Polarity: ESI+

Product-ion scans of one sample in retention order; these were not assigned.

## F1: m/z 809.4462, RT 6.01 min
93.0697/12
125.0026/12
147.0768/17
171.0607/12
184.0730/189
213.1119/19
215.1272/22
216.1071/15
227.1710/12
227.2016/27
271.1529/12
277.0940/11
313.2726/24
463.2446/26
469.3555/18
479.2420/15
725.6752/13
805.5222/44
806.4836/63
807.4648/36
807.5481/26
809.4463/1000

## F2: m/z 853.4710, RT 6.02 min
133.0860/9
175.0951/6
199.0869/6
207.0505/6
215.0890/9
232.0858/6
243.1222/12
374.2191/6
375.1973/7
419.2263/13
420.2334/7
479.2351/7
831.5411/8
832.4858/10
849.5491/54
850.5611/28
850.9865/7
851.1987/6
851.3740/6
851.4972/13
851.5795/13
853.4699/1000

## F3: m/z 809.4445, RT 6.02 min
89.0594/12
171.0614/10
184.0716/137
199.0922/10
213.1116/16
215.1225/9
231.1219/35
287.1450/20
313.2770/25
323.2605/8
347.1547/9
375.1922/15
463.2519/17
469.3502/16
479.2403/11
488.3705/10
613.3280/9
805.5291/47
806.5240/43
807.4631/27
807.5319/25
809.4451/1000

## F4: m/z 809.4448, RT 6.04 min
125.0025/14
133.0835/21
155.0663/12
184.0730/197
199.1330/18
213.1125/53
231.1206/53
232.0880/12
301.1460/12
303.1369/11
313.2692/55
423.1250/12
469.3539/42
487.3611/14
805.4249/21
805.5245/133
806.5282/128
807.3919/14
807.4289/22
807.4732/30
807.5258/37
809.4426/1000

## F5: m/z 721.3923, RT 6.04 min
127.1081/14
149.0946/10
171.0640/15
184.0749/11
199.0921/38
215.0856/12
227.1994/11
271.1526/10
287.1430/17
295.2250/13
307.2602/27
331.1778/11
375.1966/12
419.2133/12
427.2359/11
717.4773/56
718.4815/119
718.9192/16
719.3771/13
719.4226/18
719.4816/31
721.3908/1000

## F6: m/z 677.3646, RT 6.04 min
89.0577/32
95.0862/27
99.0795/20
133.0883/31
155.0599/23
171.0595/29
175.0984/18
187.1473/16
268.2152/19
307.2644/90
308.2676/22
385.2254/20
423.2345/16
471.3316/15
673.4568/66
673.9040/24
674.3754/35
674.4565/178
675.3730/44
675.4130/40
675.4598/40
677.3654/1000

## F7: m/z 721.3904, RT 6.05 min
89.0580/14
124.0757/8
127.0324/11
133.0838/12
149.1341/8
155.0522/9
183.0998/7
215.0876/12
215.1244/11
244.9550/9
307.2603/22
323.2554/8
375.1946/8
584.8151/8
700.3991/9
710.3793/8
717.4754/119
718.4851/154
718.9095/10
719.4082/37
719.4837/51
721.3927/1000

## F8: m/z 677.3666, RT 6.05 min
89.0573/17
121.0685/14
127.0341/17
133.0869/14
145.1024/14
155.0689/19
171.0590/23
177.1116/14
199.0831/14
200.1022/12
215.0962/11
243.1160/18
307.2585/52
308.2679/27
506.0715/12
519.3233/11
673.4406/46
674.4514/149
674.8904/21
675.2831/12
675.4450/54
677.3655/1000

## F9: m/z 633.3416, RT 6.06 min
171.0598/19
177.1055/22
199.0915/27
205.1152/25
221.1421/19
251.1235/19
259.1174/21
307.2629/111
308.2642/39
333.1879/21
335.1810/17
369.1913/18
437.3460/30
457.3266/22
585.2567/20
613.3458/20
629.4166/66
630.3585/30
630.4305/283
631.3624/36
631.4313/82
633.3395/1000

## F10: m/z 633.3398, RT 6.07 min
89.0600/29
109.0965/22
125.0893/22
133.0824/22
139.1120/18
143.1032/16
147.1157/23
184.0729/18
192.1088/16
245.2247/17
279.2293/21
307.2640/59
308.2612/33
438.2254/18
528.2896/17
557.8094/20
629.4265/121
630.4293/470
631.3121/17
631.3781/56
631.4304/137
633.3383/1000

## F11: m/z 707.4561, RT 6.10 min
89.0594/8
177.1138/7
184.0694/11
209.0982/5
215.1340/7
227.1996/10
243.0345/8
293.2264/6
305.2503/6
335.0890/5
337.0980/8
381.1234/7
507.2787/14
508.2770/7
592.2260/5
634.0119/6
690.4394/9
691.4362/7
704.4608/20
705.4313/24
705.9202/14
707.4563/1000

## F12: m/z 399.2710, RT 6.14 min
113.9631/21
115.9581/92
116.9542/16
133.9684/73
185.1324/19
229.9157/17
230.9241/16
246.9185/20
247.9297/24
309.9461/20
311.9553/16
325.9847/22
326.9917/16
346.9909/26
356.9948/48
358.0194/26
366.9968/100
367.9985/27
376.9953/61
378.0017/52
397.2213/25
399.2705/1000

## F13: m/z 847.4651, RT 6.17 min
184.0742/59
199.1344/30
205.1277/35
243.1691/51
249.0427/33
259.2066/28
261.0406/35
313.2697/37
405.1393/36
483.3753/42
544.3214/30
548.2495/39
591.2220/159
592.2327/42
659.3661/59
685.4307/49
813.6856/38
843.5486/58
844.5131/78
845.4827/59
845.5203/42
847.4688/1000

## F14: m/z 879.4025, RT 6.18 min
175.1431/237
225.0216/279
243.0312/378
261.0381/336
283.1532/546
301.1590/248
313.2712/462
317.0677/260
461.1048/324
462.1178/256
475.2513/214
555.2985/324
623.1718/561
717.3506/321
718.3382/267
875.0297/183
875.4714/237
875.5419/332
876.5674/191
876.6068/195
877.5085/294
879.3987/1000

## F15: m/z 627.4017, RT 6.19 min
89.0603/120
109.0998/46
144.0775/60
162.1374/43
199.1308/66
215.1250/45
245.2280/45
246.9245/62
259.1548/46
293.0613/45
325.2784/61
411.3568/48
429.3732/76
451.2941/50
545.2847/46
560.0137/50
624.0327/624
624.3662/196
624.8814/150
625.0370/135
625.3984/176
627.3939/1000

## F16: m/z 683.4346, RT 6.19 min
95.0863/32
107.1068/24
133.0795/25
167.0717/29
171.0988/31
184.0741/47
215.1263/32
227.0590/24
307.2577/43
323.2634/35
325.2734/41
467.1780/27
597.3225/44
635.8828/25
663.9094/28
665.3526/28
672.8755/33
680.3970/52
680.4451/45
681.3433/36
681.4230/61
683.4346/1000

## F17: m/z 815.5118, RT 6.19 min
124.9932/28
184.0725/1000
185.0749/46
189.1184/20
325.2757/28
729.3832/21
811.5084/26
811.5593/21
811.9631/28
812.5129/36
813.4903/65
813.6858/273
815.5095/720

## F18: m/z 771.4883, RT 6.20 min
89.0593/25
184.0715/55
187.1019/15
215.1248/26
247.0278/15
253.1373/17
323.2551/26
325.2723/15
367.1520/20
375.1405/17
526.2738/15
685.3700/72
688.3838/14
727.4081/16
755.4092/20
767.4875/15
767.9885/16
768.4747/24
768.9487/17
769.4650/44
769.9496/16
771.4850/1000

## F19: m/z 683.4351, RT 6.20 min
133.0842/19
135.0826/18
151.1058/15
177.1143/26
184.0721/21
215.1279/46
221.1448/15
307.2554/15
325.2718/27
518.4241/25
519.4036/17
597.3327/45
598.3230/16
599.3294/24
645.4231/15
680.3676/21
680.4561/23
680.5549/17
680.8784/26
681.4288/62
681.8848/22
683.4347/1000

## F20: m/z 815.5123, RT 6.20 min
86.0957/31
184.0722/1000
185.0753/23
391.1924/21
811.4987/27
811.9880/39
812.4677/21
813.4785/35
813.5267/24
813.6828/245
813.9868/22
815.5112/558

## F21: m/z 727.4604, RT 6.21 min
89.0575/10
133.0847/15
135.1166/10
184.0732/24
189.1130/12
245.1307/10
265.1645/11
287.1418/14
369.1801/12
429.2619/10
551.3312/11
602.3349/10
641.3565/12
642.3594/12
691.3814/11
702.4397/11
723.5212/16
724.4940/16
724.5345/18
725.4472/54
725.9229/17
727.4598/1000

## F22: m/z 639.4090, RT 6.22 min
89.0573/13
133.0931/12
177.1120/12
184.0743/21
193.1195/10
263.2365/12
307.2623/35
325.2688/19
375.1985/19
385.2199/12
449.3241/14
453.3132/10
466.2482/10
553.2950/36
597.3472/12
613.8447/11
619.3398/10
621.3434/11
636.3773/17
636.8769/12
637.3860/37
639.4106/1000

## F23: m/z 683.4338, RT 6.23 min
121.0707/11
127.0335/13
135.1152/10
184.0730/14
205.0085/11
232.0908/10
243.1222/17
245.1464/11
307.2589/23
369.1648/10
518.4020/26
558.2850/11
597.3165/27
663.4595/11
672.8730/11
680.4186/23
680.4697/23
680.9244/10
681.4023/29
681.4362/28
681.8908/12
683.4341/1000

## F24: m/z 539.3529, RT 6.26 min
89.0582/38
133.0900/28
147.0815/20
191.1765/17
265.1379/15
307.2633/21
308.2661/26
321.6654/17
325.2768/17
340.3059/17
365.1508/16
367.1500/18
369.1643/21
457.3456/18
466.5559/16
482.1840/16
521.3481/23
536.3222/42
536.8284/32
537.3370/61
537.8271/25
539.3552/1000

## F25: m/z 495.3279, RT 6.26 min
85.1031/16
107.0835/33
125.0984/15
127.0357/17
133.0891/19
137.1393/18
180.1003/19
184.0702/86
215.1361/16
247.1229/15
263.2336/27
274.1308/15
299.7170/16
337.1782/17
351.1633/19
437.4713/15
445.2646/17
492.2958/61
492.7973/76
493.3056/41
493.3559/26
495.3272/1000

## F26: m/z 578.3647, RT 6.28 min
85.1003/20
89.0593/40
119.0840/17
124.0791/16
133.0840/52
166.0891/26
169.1979/16
177.1110/52
188.1016/17
199.1232/30
221.1399/26
233.0612/16
301.2762/15
323.2607/21
483.2851/33
567.3589/23
567.8704/23
575.3577/80
575.4135/118
575.8863/91
576.3787/66
578.3644/1000

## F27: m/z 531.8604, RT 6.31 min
85.0299/231
89.0588/1000
95.0826/273
133.0834/929
166.0875/223
169.1956/214
177.1115/584
187.0580/256
188.1018/672
189.0414/227
221.1393/370
254.1493/336
294.2106/235
323.2569/265
395.2283/269
439.2507/290
506.3017/235
523.3612/508
523.8483/496
529.3593/269
529.7949/235
530.3347/349

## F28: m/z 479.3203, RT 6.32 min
83.0862/232
89.0591/1000
117.0883/194
133.0827/762
144.0745/276
166.0892/593
177.1116/546
188.1042/235
210.1154/268
221.1351/197
232.1280/210
257.2453/232
289.1647/257
294.2161/199
333.1859/347
375.1966/208
377.2148/224
414.1674/183
415.1737/186
476.2902/191
476.7874/202
477.3261/227

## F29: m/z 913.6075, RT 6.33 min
184.0695/6
909.5814/5
909.6549/22
910.6441/11
911.5150/7
913.6066/1000

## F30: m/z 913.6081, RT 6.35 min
89.0623/8
117.0874/6
123.1092/8
133.0843/10
177.1111/9
199.1322/10
375.1679/6
500.2048/7
616.1815/6
779.3467/6
908.6572/8
909.3917/8
909.5717/9
909.6608/25
909.7233/7
910.5390/10
910.6473/20
911.4923/33
911.5535/8
911.5980/8
912.0146/7
913.6072/1000

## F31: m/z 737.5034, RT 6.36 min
734.5524/5
737.5029/1000

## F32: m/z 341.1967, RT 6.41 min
83.0840/34
85.1005/150
116.9609/50
138.0318/107
147.0372/149
158.9738/42
160.0425/103
160.9910/44
178.9995/120
182.0585/121
204.0055/52
204.0767/40
205.0134/204
235.0881/72
249.0417/156
256.1065/75
257.1019/312
258.1042/94
293.0663/133
337.0962/119
338.0957/35
341.1978/1000

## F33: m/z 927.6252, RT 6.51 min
147.1202/12
184.0714/18
199.1294/12
250.0302/11
277.0842/12
471.0840/11
505.2869/11
589.3741/12
654.4515/11
811.4777/13
825.3444/11
897.2695/11
923.5812/11
923.6757/26
924.0709/23
924.5096/19
924.5827/23
924.6615/11
925.2363/11
925.6105/18
925.6373/15
927.6238/1000

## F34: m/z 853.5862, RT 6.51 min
89.0614/16
133.0928/13
184.0709/20
227.1317/12
322.2471/14
367.3361/14
454.1660/12
519.3502/14
535.3118/17
726.9453/13
745.4448/12
849.5514/60
849.6402/26
849.9870/13
850.0410/17
850.4574/16
850.5510/58
851.0076/13
851.5081/34
851.5675/22
851.8386/13
853.5855/1000

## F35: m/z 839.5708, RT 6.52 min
89.0577/10
133.0844/8
184.0734/18
215.1304/15
261.0378/10
265.1588/13
448.2116/8
569.2672/8
622.0258/8
835.5285/10
835.6115/18
835.9456/10
836.5063/19
836.5313/21
836.6235/17
836.9921/11
837.4721/10
837.5248/16
837.5451/19
837.6019/10
838.0423/8
839.5711/1000

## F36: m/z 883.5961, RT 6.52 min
89.0576/17
177.1119/8
249.0374/9
271.1556/13
323.2574/11
357.0721/9
465.2765/13
489.1983/9
500.3428/8
512.3213/9
520.2320/9
602.8319/9
697.4315/9
711.8727/8
879.5687/9
879.6523/24
880.5065/10
880.6335/12
881.4852/10
881.5339/10
881.5854/14
883.5963/1000

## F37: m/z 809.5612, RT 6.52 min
86.0991/22
95.0845/12
124.9969/42
135.0986/12
170.9138/12
184.0729/353
185.0736/24
227.1260/11
408.2675/11
417.1821/12
805.4717/27
805.5358/80
805.5937/25
805.9977/19
806.3812/11
806.5219/71
806.6173/21
806.9822/13
807.3864/11
807.4686/21
807.5243/45
809.5604/1000

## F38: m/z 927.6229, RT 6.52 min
89.0567/12
184.0766/15
199.1334/11
215.1250/16
217.1454/12
276.2141/9
371.1916/10
381.1478/13
431.9560/11
504.3487/10
574.7937/10
681.3819/11
730.3802/13
732.3776/9
876.5028/10
923.6766/40
924.0309/9
924.5781/22
924.6759/42
925.6063/14
926.0192/13
927.6259/1000

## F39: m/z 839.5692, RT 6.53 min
177.1133/8
184.0730/18
239.1657/6
427.7527/6
498.3315/5
525.7631/6
526.2920/6
622.0239/6
778.9954/6
809.0346/6
820.8094/5
835.3937/6
835.5203/13
835.6138/20
836.4482/11
836.5040/14
836.6790/6
837.4137/9
837.5259/19
837.6124/8
838.0181/10
839.5698/1000

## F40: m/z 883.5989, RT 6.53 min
185.1170/8
261.1281/8
361.2268/8
367.1397/10
399.2198/8
401.2297/8
466.2574/8
508.3069/10
553.2437/11
570.7468/10
587.3334/9
670.8229/9
799.4749/8
879.4694/9
879.5433/22
879.6445/19
880.5500/15
880.6580/16
880.8630/11
881.5435/14
881.6180/16
883.5974/1000

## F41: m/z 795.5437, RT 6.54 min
127.1496/9
184.0749/25
193.1200/8
197.1365/8
215.1270/9
246.1107/8
307.2577/11
313.2737/16
325.2796/8
373.1877/10
467.3705/20
539.3969/9
557.8252/9
791.5411/8
791.5958/14
792.4973/10
792.5790/15
792.9274/8
792.9922/11
793.4858/24
793.9775/16
795.5460/1000

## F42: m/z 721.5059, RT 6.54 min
89.0615/13
125.0986/11
133.0841/20
137.1316/10
161.0947/9
184.0719/21
217.1265/9
259.1632/10
270.3161/10
289.1720/9
414.2628/10
461.2793/9
532.3067/11
593.3497/9
696.3948/9
702.9232/12
717.4686/71
717.9515/14
718.4768/234
719.4764/116
719.9196/21
721.5088/1000

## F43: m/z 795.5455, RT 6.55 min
160.9951/6
184.0732/21
313.2727/25
373.1870/12
374.1913/9
467.3749/13
468.3750/11
469.3784/10
611.4180/11
612.4199/7
629.4213/6
729.9449/10
731.9366/10
791.4727/10
791.5943/20
791.9941/14
792.5060/12
792.5859/13
793.4171/13
793.4565/12
793.9944/10
795.5436/1000

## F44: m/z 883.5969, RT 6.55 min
133.0858/8
171.0992/6
202.0916/6
227.1222/10
249.1115/7
277.2247/9
319.1821/6
495.3576/7
604.3162/7
611.3088/6
707.4421/7
781.9892/8
800.4414/6
879.5536/11
879.6439/18
880.0406/8
880.6573/11
881.5166/12
881.5831/9
881.6304/8
881.8181/6
883.5969/1000

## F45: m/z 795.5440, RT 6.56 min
89.0585/11
133.1009/6
151.1102/8
184.0574/11
184.0727/12
188.1374/5
263.2380/7
293.0646/6
306.2093/7
313.2681/6
467.3750/8
761.4828/6
774.6075/6
785.4459/6
791.4915/12
791.5759/11
791.9334/7
792.4791/14
792.5923/7
793.4966/7
793.5566/9
795.5453/1000

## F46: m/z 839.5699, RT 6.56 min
89.0594/8
177.1095/9
184.0756/13
213.1210/6
215.1269/7
341.2988/6
425.1481/6
455.2509/5
623.3645/5
679.9946/5
683.3309/6
732.3853/6
784.4463/6
827.5155/10
835.5288/10
835.6325/20
836.0273/9
836.6284/14
837.4371/8
837.5634/7
837.6041/8
839.5697/1000

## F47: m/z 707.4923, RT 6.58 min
81.0708/6
184.0721/10
205.0116/6
221.1323/6
307.2633/8
439.1640/6
453.1403/6
511.2088/6
523.3068/7
535.3379/7
645.3516/6
663.3623/6
681.3950/6
681.9149/6
703.9477/9
704.4324/17
704.5441/8
705.4651/18
705.5280/15
705.6079/6
705.9270/14
707.4924/1000

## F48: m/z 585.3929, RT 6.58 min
89.0584/18
105.0684/31
133.0845/21
144.0814/9
205.0124/13
249.0365/10
261.2048/9
290.2254/18
434.3071/21
434.8072/10
463.2077/10
564.3253/10
582.0041/13
582.2998/11
582.3564/38
582.8683/42
583.2885/38
583.3550/35
583.6880/10
583.8033/34
583.8527/16
585.3947/1000

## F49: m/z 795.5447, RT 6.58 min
89.0572/5
133.0842/11
184.0717/15
205.0119/6
215.1245/6
307.2638/8
335.1148/7
467.3787/5
496.2007/5
596.3868/5
791.6058/12
791.9629/10
792.0141/5
792.4344/6
792.4734/12
792.5969/11
793.0085/6
793.4335/7
793.4819/10
793.5949/8
795.5451/1000

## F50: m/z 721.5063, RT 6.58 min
151.0487/7
169.1184/7
169.1861/7
171.0921/9
177.1098/8
184.0729/34
205.0132/9
227.1248/8
261.0422/8
293.2131/7
305.1727/12
381.1138/10
547.3374/8
659.2839/7
699.4355/7
704.9800/7
718.4716/17
718.5597/7
718.8846/8
719.4269/19
719.4865/21
721.5085/1000

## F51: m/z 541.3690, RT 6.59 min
89.0586/32
105.0683/48
133.0850/25
155.0985/22
177.1109/26
205.0128/12
210.1126/10
221.1508/10
249.0416/14
307.2703/10
345.2005/11
399.2414/11
523.3666/11
530.3509/11
530.8484/13
538.3329/40
538.8336/21
539.2699/40
539.3380/35
539.7693/20
539.8380/11
541.3654/1000

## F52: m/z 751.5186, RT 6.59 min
89.0593/8
95.0821/6
184.0720/8
307.2594/6
695.3613/7
747.4807/9
747.5546/6
748.4607/8
749.4512/8
749.5074/6
751.5178/1000

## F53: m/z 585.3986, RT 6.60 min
105.0675/86
106.0749/29
133.0832/21
138.0288/27
147.0385/27
160.0422/21
177.1100/36
184.0742/23
221.1367/21
249.0449/25
307.2640/29
434.3072/28
558.0189/24
564.3353/24
564.8250/34
567.4391/31
582.3287/67
582.3536/79
582.8633/31
583.2971/110
583.7932/83
585.3956/1000

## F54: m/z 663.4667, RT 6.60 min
89.0594/9
184.0720/17
227.1293/5
293.0654/9
307.2639/17
637.3655/6
659.9188/9
660.3827/10
660.5193/9
661.4173/11
663.4651/1000

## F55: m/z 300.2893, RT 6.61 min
83.0830/99
95.0858/124
119.0832/57
121.1052/99
125.1349/64
155.1372/64
161.0398/76
178.9965/60
179.1005/62
185.1547/71
186.9028/57
189.0429/64
195.1169/69
225.1481/74
261.0478/145
273.0629/60
275.0938/74
279.1551/110
282.2784/126
283.2579/64
288.1778/67
300.2865/1000

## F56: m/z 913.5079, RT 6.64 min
133.0855/14
155.0693/16
171.0613/15
188.0712/14
199.0981/36
215.0868/23
215.1248/26
243.1156/37
259.1180/15
270.3118/15
271.1534/16
287.1459/47
375.1987/32
391.1911/34
424.2487/15
463.2583/38
479.2575/18
909.5456/29
910.5615/20
910.8099/14
911.6267/526
913.5060/1000

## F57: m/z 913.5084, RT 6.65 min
99.0431/14
145.1023/19
183.0968/27
188.0639/17
199.0977/15
215.0922/27
239.0763/14
243.1118/16
249.0458/19
251.1443/21
271.1542/28
287.1417/31
303.1415/16
331.1672/31
463.2536/58
690.4009/17
872.5016/15
901.0076/15
909.5562/36
910.5977/24
911.6255/672
913.5053/1000

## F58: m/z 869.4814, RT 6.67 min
171.0606/30
177.1051/32
199.0922/22
243.1179/42
259.1182/20
271.1474/29
391.1960/21
419.2209/26
865.5223/20
865.5673/28
866.5236/28
867.5999/1000
869.4805/895

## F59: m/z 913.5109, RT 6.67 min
105.0701/23
171.0599/19
199.0925/47
205.0162/16
246.1128/15
262.1002/21
271.1535/17
287.1461/27
374.2188/18
413.3757/15
435.2206/16
463.2519/27
479.2458/18
909.5446/16
909.6113/15
910.5601/22
911.6268/751
913.5096/1000

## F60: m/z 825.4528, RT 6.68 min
127.0360/26
184.0719/64
199.0913/48
375.1992/27
483.3923/23
821.4973/34
821.5549/23
822.5331/37
823.5716/1000
825.4547/646

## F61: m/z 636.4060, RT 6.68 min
89.0600/71
133.0847/27
177.1106/50
184.0730/275
215.1273/21
221.1453/22
271.2614/21
301.7180/23
395.3657/30
625.9185/21
633.4542/1000
633.9318/67
634.4566/396
636.4064/794

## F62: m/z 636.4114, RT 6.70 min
89.0597/28
133.0835/48
177.1110/46
184.0734/167
271.2548/23
307.2576/21
326.1858/22
395.3604/23
413.3750/53
611.3417/21
633.4530/1000
633.9212/82
634.4576/268
636.4064/697

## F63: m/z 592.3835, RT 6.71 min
87.0433/20
89.0597/69
133.0845/71
177.1100/75
301.7132/21
333.1887/18
409.3409/39
581.8961/17
589.4285/821
589.9019/99
590.4287/254
592.3795/1000
